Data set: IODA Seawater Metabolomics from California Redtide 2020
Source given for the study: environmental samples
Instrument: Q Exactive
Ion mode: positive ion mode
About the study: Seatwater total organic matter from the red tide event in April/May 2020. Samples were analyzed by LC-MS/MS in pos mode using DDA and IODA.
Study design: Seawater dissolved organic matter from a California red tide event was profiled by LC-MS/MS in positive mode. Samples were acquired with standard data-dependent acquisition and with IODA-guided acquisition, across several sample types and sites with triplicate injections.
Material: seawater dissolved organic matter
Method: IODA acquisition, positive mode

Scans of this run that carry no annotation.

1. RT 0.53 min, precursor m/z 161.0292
strong (>30%): 133.0347 161.0296
medium (5-30%): 103.0245 119.9880 137.9982 151.0452
weak (<5%): 85.0140 91.0548 100.0252 101.9774 105.0038 105.0703 115.0240 119.9577 121.0352 128.0195 131.0193 133.1011 138.0342 140.0027 143.0190 149.0078

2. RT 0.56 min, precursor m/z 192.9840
strong (>30%): 107.9602 128.0195 129.0205
medium (5-30%): 100.0247 101.0259 106.0046 111.0101 147.0308 151.9497 164.9973 169.9609 174.9819
weak (<5%): 83.0151 105.0034 110.0093 119.0862 133.1013 146.0300 147.1161 152.0381 175.0750 175.1122

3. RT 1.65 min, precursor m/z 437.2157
strong (>30%): 243.1010 437.2167
medium (5-30%): 217.1049 419.2056
weak (<5%): 86.0971 100.9862 105.0108 148.9571 392.3099 393.3611

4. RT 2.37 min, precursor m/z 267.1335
strong (>30%): 120.0811 166.0862 249.1229 267.1323
medium (5-30%): 93.0703 95.0496 99.0442 107.0858 119.0859 121.0651 133.1011 137.0963 147.0806 149.0962 151.0757 161.0960 175.0759 207.1375 221.1304 231.1156 249.0892 249.1493

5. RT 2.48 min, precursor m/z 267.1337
strong (>30%): 120.0810 166.0863 267.1324
medium (5-30%): 87.0447 95.0496 103.0392 109.0654 221.1291 249.1237 249.1490
weak (<5%): 84.0451 91.0549 99.0446 101.0716 119.0860 121.0651 121.1017 133.1014 221.0810 231.1138 231.1389 235.1085

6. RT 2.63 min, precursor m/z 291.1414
strong (>30%): 259.1153 291.1402
medium (5-30%): 273.1247
weak (<5%): 79.0539 95.0486 97.0643 107.0849 111.0432 111.0798 123.0795 124.0748 131.0841 145.1006 151.0744 173.0957 219.0304 231.1130 231.1365 245.1305 245.1510 273.0915 273.1530

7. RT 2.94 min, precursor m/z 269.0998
strong (>30%): 269.0996
medium (5-30%): 81.0706 93.0704 95.0497 107.0863 109.0653 119.0861 121.0655 123.0807 135.0810 149.0964 159.0807 163.0754 177.0907 187.0758 191.1078 205.0863 207.1004 211.0946 233.0816 233.1184 251.0917

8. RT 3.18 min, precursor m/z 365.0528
strong (>30%): 269.1131 365.0526
medium (5-30%): 225.1234 287.0662 347.1657
weak (<5%): 93.0704 95.0495 109.0649 111.0444 221.0923 233.0926 241.0838 255.1019 259.0708 301.0810 301.1108 319.1232 329.0319 329.1075 329.1447 347.1143 350.0295

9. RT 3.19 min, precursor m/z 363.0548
strong (>30%): 269.1131 363.0556
medium (5-30%): 206.1174 225.1235 305.1569 345.1073
weak (<5%): 95.0496 95.0857 117.0698 145.0650 145.1013 147.0800 149.0235 171.1175 215.0894 221.0937 225.1445 233.0925 299.1326 327.1706 345.1423 348.0331

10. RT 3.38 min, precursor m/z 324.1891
strong (>30%): 211.1054 324.1878
medium (5-30%): 154.0840 225.1208
weak (<5%): 95.0495 99.0443 112.0373 119.0858 137.0590 140.0678 150.0524 155.0700 157.0492 164.0686 216.1016 278.1020 278.1399 288.1211 289.0705 306.0999 306.1343 307.1248

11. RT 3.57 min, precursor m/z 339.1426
strong (>30%): 339.1423
medium (5-30%): 95.0494 105.0702 109.0653 145.1014 147.0806 161.0965 187.1114 215.1072 257.1178 275.0918 275.1287 303.1250 321.0981 321.1356 322.1321
weak (<5%): 85.0290 119.0857 143.0856 149.0596 157.1016 285.1136

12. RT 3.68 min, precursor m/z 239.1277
strong (>30%): 239.1263
medium (5-30%): 85.0290 89.0603 95.0860 107.0469 107.0859 109.1014 119.0857 123.0806 133.0861 133.1012 135.0804 137.0961 147.0804 161.0958 163.0753 175.1116 179.1064 193.0850 197.1171 203.1063 221.1157

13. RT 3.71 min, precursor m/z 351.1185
strong (>30%): 351.1171
medium (5-30%): 240.0865 241.0972 245.0924 259.1078 277.1182 287.1025 290.1023 291.0975 305.1128 323.1235
weak (<5%): 86.0969 194.0812 217.0989 235.1082 243.1131 244.0966 263.1022 270.0761 289.1177 316.0807 333.1042

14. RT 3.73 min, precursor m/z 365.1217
strong (>30%): 365.1212
medium (5-30%): 81.0707 86.0970 91.0548 95.0496 109.0651 137.0598 173.0961 183.1177 199.1123 227.1068 241.1218 273.1111 283.1340 301.1104 301.1434 303.1229 319.1197 329.1057 329.1410 347.1154 347.1540

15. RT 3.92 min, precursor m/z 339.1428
strong (>30%): 339.1422
medium (5-30%): 95.0862 109.0652 119.0861 121.0651 131.0858 145.1016 157.1011 159.1173 161.0963 173.0968 187.1125 201.0911 215.1070 229.0866 257.1166 275.1293 293.1413 303.1244 321.0976 321.1358 322.1300

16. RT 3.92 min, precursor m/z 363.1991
strong (>30%): 363.1994
weak (<5%): 79.0549 81.0706 83.0499 93.0705 107.0860 109.0652 119.0861 120.0812 157.1012 159.0806 161.0962 173.0963 225.1276 229.1225 299.1324 299.1663 317.1088 317.1439 327.1244 345.1006 345.1377

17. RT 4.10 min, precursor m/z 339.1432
strong (>30%): 339.1416
medium (5-30%): 93.0704 95.0497 99.0445 105.0703 109.0652 135.0805 163.0754 187.1122 201.0918 205.0856 215.1069 229.1223 233.1177 257.1185 261.1137 275.1291 293.1402 303.1233 321.0967 321.1351 322.1311

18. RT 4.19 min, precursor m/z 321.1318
strong (>30%): 321.1319
medium (5-30%): 95.0498 105.0704 109.0652 164.0710 173.0964 215.1069 257.1163 275.1296 285.1164 303.1253 304.1177
weak (<5%): 81.0706 91.0548 145.1012 147.0804 157.1014 159.0802 185.0958 187.1119 201.0911 303.1620

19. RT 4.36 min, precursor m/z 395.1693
strong (>30%): 395.1682
medium (5-30%): 86.0969 109.0652 173.0965 177.0913 199.1116 211.1118 213.0913 229.1214 271.1333 282.1436 285.1132 285.1484 303.1233 313.1407 331.1182 331.1555 333.1317 359.1493 377.1147 377.1637 378.1603

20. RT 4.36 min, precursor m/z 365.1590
strong (>30%): 365.1576
medium (5-30%): 95.0497 131.0857 181.1227 227.1066 273.1124 283.1326 301.1441 305.1079 305.1389 319.1187 329.1386 329.1755 347.1129 347.1512
weak (<5%): 107.0860 135.0805 145.1012 203.1071 241.1225 303.1574 319.1545

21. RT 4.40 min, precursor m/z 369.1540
strong (>30%): 351.1413 369.1507
medium (5-30%): 81.0706 93.0705 95.0498 109.0652 123.0807 133.1015 137.0598 157.1012 161.0961 173.0962 217.1235 231.1022 241.1221 245.1177 259.1335 287.1283 305.1384 306.1373 333.1339 352.1432

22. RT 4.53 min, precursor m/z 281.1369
strong (>30%): 281.1363
medium (5-30%): 93.0703 107.0856 119.0854 123.0804 133.1010 157.1011 161.0958 175.0746 175.1114 189.0905 189.1267 199.1117 203.1068 207.0989 217.0872 217.1222 221.1152 235.1316 245.1165 263.0914 263.1276

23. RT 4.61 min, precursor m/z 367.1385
strong (>30%): 367.1347
medium (5-30%): 121.0648 135.0808 145.1012 147.0800 157.1014 159.1169 177.0914 197.0967 215.1072 217.1227 229.1223 257.1176 285.1127 285.1497 303.1228 303.1588 321.1329 331.1169 331.1527 349.1270 349.1627

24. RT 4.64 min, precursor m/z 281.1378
strong (>30%): 281.1367
medium (5-30%): 91.0548 105.0704 109.0652 119.0859 131.0857 133.1012 145.1013 157.1015 161.0963 171.1167 175.1112 189.0916 189.1276 199.1118 203.1061 217.1223 223.0949 235.1324 245.1176 245.1534 263.1279

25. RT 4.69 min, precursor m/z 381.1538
strong (>30%): 381.1509
medium (5-30%): 86.0971 95.0497 109.1017 119.0858 121.0651 123.0809 131.0858 135.0805 161.0969 215.1078 229.1227 261.1123 271.1333 299.1263 301.0705 317.1389 335.1491 345.1327 345.1704 363.1426 363.1803

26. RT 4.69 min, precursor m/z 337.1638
strong (>30%): 337.1635
medium (5-30%): 86.0972 89.0602 105.0702 107.0860 109.0652 120.0812 121.0841 171.1162 178.1057 187.1109 188.1068 213.1278 229.1225 245.1175 255.1383 273.1145 273.1454 291.1186 301.1434 319.1177 319.1550

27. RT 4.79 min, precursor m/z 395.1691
strong (>30%): 395.1672
medium (5-30%): 81.0704 86.0970 91.0549 95.0496 95.0862 109.0652 119.0855 120.0809 135.0808 151.0754 187.1123 201.1242 202.1266 271.1326 313.1433 331.1541 333.1678 359.1083 359.1493 377.1192 377.1601

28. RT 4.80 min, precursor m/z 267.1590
strong (>30%): 249.1484 267.1571
medium (5-30%): 107.0860 109.1016 111.0808 119.0858 127.0755 133.1012 135.1169 145.1014 147.0802 147.1169 161.0962 165.0910 189.1275 203.1068 203.1431 213.1274 221.1167 231.1025 231.1379 249.1113

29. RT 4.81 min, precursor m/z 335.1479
strong (>30%): 335.1473
medium (5-30%): 81.0706 89.0603 93.0705 105.0705 109.0653 133.0858 147.0807 185.0969 229.1216 243.1376 247.1316 253.1220 257.1180 271.1336 289.1446 299.1304 317.1020 317.1391
weak (<5%): 95.0860 173.0965 317.1782

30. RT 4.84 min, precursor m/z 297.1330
strong (>30%): 232.9285 233.1170 261.1119 279.1229 297.1316
medium (5-30%): 93.0704 95.0496 107.0859 119.0856 139.0754 145.1015 149.0957 159.1170 173.0962 187.1121 191.1062 205.1209 215.1065 219.1014 237.1111 251.1272 261.1483

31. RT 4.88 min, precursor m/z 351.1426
strong (>30%): 351.1411
medium (5-30%): 81.0705 95.0497 105.0704 109.0650 109.1015 123.0807 135.0807 161.0965 165.1273 199.1120 213.1274 241.1225 245.1174 259.1335 287.1277 291.1231 305.1382 315.1233 315.1597 333.1330 333.1702

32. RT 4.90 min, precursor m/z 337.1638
strong (>30%): 337.1628
medium (5-30%): 81.0706 105.0704 109.0653 135.0806 145.1010 147.0803 161.0962 189.1279 193.0847 213.1277 227.1069 245.0921 249.1456 255.1375 273.1124 273.1469 291.1252 291.1562 301.1440 319.1174 319.1546

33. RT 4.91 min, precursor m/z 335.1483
strong (>30%): 335.1469
medium (5-30%): 81.0706 89.0604 93.0704 95.0494 105.0703 109.0652 123.0808 133.0861 135.0808 137.0600 147.0803 151.0754 159.1175 229.1229 243.1019 243.1382 271.1333 299.1289 317.1026 317.1392 317.1762

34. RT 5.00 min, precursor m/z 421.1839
strong (>30%): 421.1876
medium (5-30%): 109.0652 145.1015 357.1316 359.1488 359.1847 403.1347 403.1804
weak (<5%): 81.0707 83.0498 89.0600 91.0547 93.0704 95.0497 99.0447 105.0704 107.0858 135.0809 147.0811 159.0808 179.0715 385.1633

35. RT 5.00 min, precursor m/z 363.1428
strong (>30%): 363.1412
medium (5-30%): 79.0549 93.0704 95.0497 107.0860 109.0652 119.0861 121.0651 121.1016 135.0806 145.0651 161.0963 173.0964 185.0963 271.1332 299.1287 299.1645 303.1358 317.1396 327.1596 345.1330 345.1713

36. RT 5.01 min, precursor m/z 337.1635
strong (>30%): 337.1628
medium (5-30%): 93.0704 105.0704 107.0859 109.0651 119.0858 121.0651 173.0963 175.0756 193.0839 213.1275 245.1173 245.1543 249.1460 255.1382 273.1489 277.1437 291.1234 291.1587 301.1433 319.1169 319.1547

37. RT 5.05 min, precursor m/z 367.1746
strong (>30%): 285.1488 367.1725
medium (5-30%): 93.0704 95.0496 95.0860 105.0705 121.0649 145.1012 149.0598 149.0964 173.0963 189.1278 207.1381 219.1009 229.1215 243.1382 257.1525 303.1235 303.1595 331.1542 349.1254 349.1621

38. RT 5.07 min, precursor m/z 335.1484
strong (>30%): 335.1468
medium (5-30%): 95.0859 105.0703 109.0653 133.1015 135.0806 145.1012 159.1166 189.0908 225.1272 229.1213 233.0800 243.1385 247.1292 271.1335 275.1280 285.1227 289.1437 299.1291 317.1020 317.1381 317.1747

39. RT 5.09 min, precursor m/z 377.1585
strong (>30%): 377.1571
medium (5-30%): 93.0704 95.0497 111.0807 119.0858 313.1445 331.1551 359.1492 359.1855
weak (<5%): 81.0703 95.0859 97.0651 115.0761 187.1114 211.1126 253.1231 267.1387 289.1434 315.1584 333.1670 341.1387 359.1120

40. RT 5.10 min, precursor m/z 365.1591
strong (>30%): 365.1572
medium (5-30%): 93.0704 95.0496 107.0859 109.0652 119.0857 121.0648 123.0804 135.0806 161.0960 163.1116 199.1110 241.1211 255.1382 273.1489 287.1283 301.1433 319.1543 329.1393 329.1718 347.1487 347.1854

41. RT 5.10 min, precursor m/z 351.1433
strong (>30%): 351.1412
medium (5-30%): 95.0496 107.0860 109.0652 131.0858 133.1015 135.0805 151.0754 161.0965 173.0963 241.1231 243.1381 259.1337 273.1125 287.1282 289.1429 291.1229 305.1386 315.1232 315.1595 333.1331 333.1712

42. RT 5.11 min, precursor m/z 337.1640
strong (>30%): 137.0598 193.1225 337.1630
medium (5-30%): 107.0859 109.0651 119.0861 135.0805 143.1067 171.1168 175.1118 193.0845 213.1270 231.1370 249.1464 259.1339 263.1267 273.1136 273.1491 277.1441 301.1441 319.1168 319.1541

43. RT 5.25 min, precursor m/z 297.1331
strong (>30%): 145.1013 191.1065 205.1222 215.1067 219.1017 232.9283 233.1171 237.1117 251.1278 261.1111 279.1234 297.1313
medium (5-30%): 81.0705 95.0860 139.0755 151.0753 173.0964 177.0903 187.1123 209.1169 261.1479 279.1598

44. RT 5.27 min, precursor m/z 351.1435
strong (>30%): 351.1408
medium (5-30%): 95.0496 95.0859 107.0859 109.0651 109.1015 119.0859 133.1010 135.0808 137.0595 145.1009 151.0615 161.0958 165.1271 231.1377 259.1335 287.1280 291.1221 305.1389 315.1594 333.1319 333.1732

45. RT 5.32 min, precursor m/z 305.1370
strong (>30%): 305.1367
medium (5-30%): 81.0706 93.0705 95.0496 105.0703 107.0859 109.0653 117.0700 119.0856 131.0859 133.1011 145.1012 157.1012 161.0962 199.1115 241.1224 247.0948 259.1338 263.1638 269.1552 287.1315 287.1651

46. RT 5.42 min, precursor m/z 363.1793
strong (>30%): 363.1786
medium (5-30%): 149.0598 161.0959 173.0961 191.0701 215.1068 281.1536 285.1485 299.1276 299.1644 317.1754 327.1595 345.1320 345.1698
weak (<5%): 93.0704 95.0860 119.0858 135.0808 149.0963 163.0752 199.1123 257.1543

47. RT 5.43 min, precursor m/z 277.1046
strong (>30%): 277.1051
medium (5-30%): 199.0417 214.0663 215.0369 231.1368 259.0969 259.1303 262.0327
weak (<5%): 95.0497 105.0704 107.0859 119.0860 139.0388 145.1013 157.1015 193.0974 203.1069 213.0916 213.1280 217.0864 217.1208 231.1017

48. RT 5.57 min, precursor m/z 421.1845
strong (>30%): 421.1832
medium (5-30%): 93.0705 107.0859 109.0654 123.0804 131.0861 135.0804 137.0600 147.0814 149.0961 151.0759 157.1016 175.0754 177.0910 311.1658 339.1600 357.1703 359.1825 375.1792 385.1649 403.1310 403.1764

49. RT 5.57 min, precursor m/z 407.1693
strong (>30%): 407.1656
medium (5-30%): 79.0547 83.0499 91.0548 93.0705 95.0498 97.0654 107.0497 107.0859 109.0651 119.0859 135.0809 147.0804 161.0964 173.0967 297.1491 343.1543 345.1654 361.1634 371.1859 389.1518 389.2043

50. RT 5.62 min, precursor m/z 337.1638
strong (>30%): 319.1542 337.1625
medium (5-30%): 81.0704 95.0496 105.0702 109.0651 119.0858 121.0650 133.1012 135.0806 137.0598 145.1010 149.0960 151.0760 245.1539 255.1373 259.1333 273.1489 277.1435 291.1595 301.1434 319.1161

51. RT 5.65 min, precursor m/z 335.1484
strong (>30%): 317.1382 335.1468
medium (5-30%): 81.0704 107.0858 109.0652 137.0596 145.1022 161.0957 191.0704 219.0655 229.1227 233.0811 247.1320 257.1175 261.0777 271.1332 275.1275 279.0865 289.1438 299.1282 317.1002 317.1743

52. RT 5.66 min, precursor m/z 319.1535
strong (>30%): 319.1525
medium (5-30%): 95.0498 105.0701 107.0859 109.0653 111.0807 119.0859 121.0651 147.0806 148.0758 157.1016 163.1120 189.0916 217.0854 217.1213 255.1387 259.1339 273.1513 277.1427 283.1340 301.1443 301.1808

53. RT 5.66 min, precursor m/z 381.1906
strong (>30%): 191.0704 287.1276 303.1591 345.1695 363.1802 381.1882
medium (5-30%): 83.0862 107.0858 109.0650 121.0651 149.0599 151.0749 161.0961 163.0759 173.0960 219.1008 257.1539 259.1322 261.1476 285.1489 299.1646 327.1595

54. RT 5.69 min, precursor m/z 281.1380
strong (>30%): 281.1364
medium (5-30%): 83.0861 93.0704 95.0496 95.0859 105.0702 107.0859 109.0653 119.0858 123.0808 151.0757 161.0964 175.1122 189.1274 203.1069 217.1225 221.1169 235.1327 245.1169 245.1534 263.1274 263.1640

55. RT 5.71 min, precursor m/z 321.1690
strong (>30%): 321.1678
medium (5-30%): 81.0704 93.0704 95.0495 107.0858 109.0652 119.0860 121.1014 123.0806 145.1013 151.0755 159.1170 201.1277 229.1224 243.1382 257.1533 275.1293 275.1629 277.1422 285.1492 303.1228 303.1589

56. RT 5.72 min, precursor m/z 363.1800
strong (>30%): 191.0703 303.1588 345.1696 363.1786
medium (5-30%): 83.0862 107.0860 149.0599 163.0755 219.0660 219.1012 233.1171 243.1378 245.1171 257.1529 259.1325 261.1128 261.1483 277.1436 285.1477 287.1277 299.1647 327.1595

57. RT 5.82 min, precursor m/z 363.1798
strong (>30%): 303.1589 345.1694 363.1783
medium (5-30%): 83.0862 93.0705 107.0862 109.0652 121.0650 149.0600 151.0758 163.0753 191.0702 219.1009 233.1173 257.1526 261.1483 285.1486 287.1275 289.1069 299.1644 327.1595 345.1322

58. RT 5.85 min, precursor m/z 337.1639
strong (>30%): 137.0597 175.1118 193.1223 319.1541 337.1627
medium (5-30%): 93.0705 95.0496 105.0702 107.0862 109.0650 119.0859 133.1013 135.0806 145.1016 157.1014 173.0961 245.1532 259.1329 273.1492 277.1440 301.1436 301.1804

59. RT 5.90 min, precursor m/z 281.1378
strong (>30%): 263.1277 281.1366
medium (5-30%): 93.0702 105.0705 107.0860 109.0654 119.0858 123.0808 133.1016 161.0963 175.1114 177.0910 179.0257 189.1274 203.1069 217.1224 221.1162 235.0894 235.1330 245.1166 245.1533 263.1643

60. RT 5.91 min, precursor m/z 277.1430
strong (>30%): 277.1420
medium (5-30%): 93.0704 95.0497 105.0703 107.0858 123.0442 145.1012 151.0391 151.0755 157.1013 161.0962 171.1169 175.1118 213.1266 217.0845 217.1217 219.1015 231.1008 231.1377 235.1328 259.1028 259.1333

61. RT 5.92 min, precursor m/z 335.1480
strong (>30%): 335.1468
medium (5-30%): 81.0706 93.0703 95.0496 105.0702 109.0651 119.0861 133.1015 135.0808 149.0964 159.0804 161.0960 229.1229 243.1366 247.1316 271.1328 275.1279 289.1434 299.1284 299.1643 317.1381 317.1735

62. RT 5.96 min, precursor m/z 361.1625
strong (>30%): 361.1622
medium (5-30%): 343.1536
weak (<5%): 81.0340 83.0497 93.0703 95.0861 105.0699 107.0857 121.0650 123.0808 135.0806 145.1013 147.0808 269.1527 297.1490 299.1624 301.1443 315.1602 317.1741 325.1459 343.1155 343.1916

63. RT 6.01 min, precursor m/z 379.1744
strong (>30%): 379.1722
medium (5-30%): 83.0497 95.0496 107.0859 109.0651 123.0804 135.0806 145.1015 149.0961 161.0962 173.0959 179.0338 215.1067 259.0962 283.1327 297.1479 301.1431 315.1590 333.1694 343.1536 361.1634 361.2001
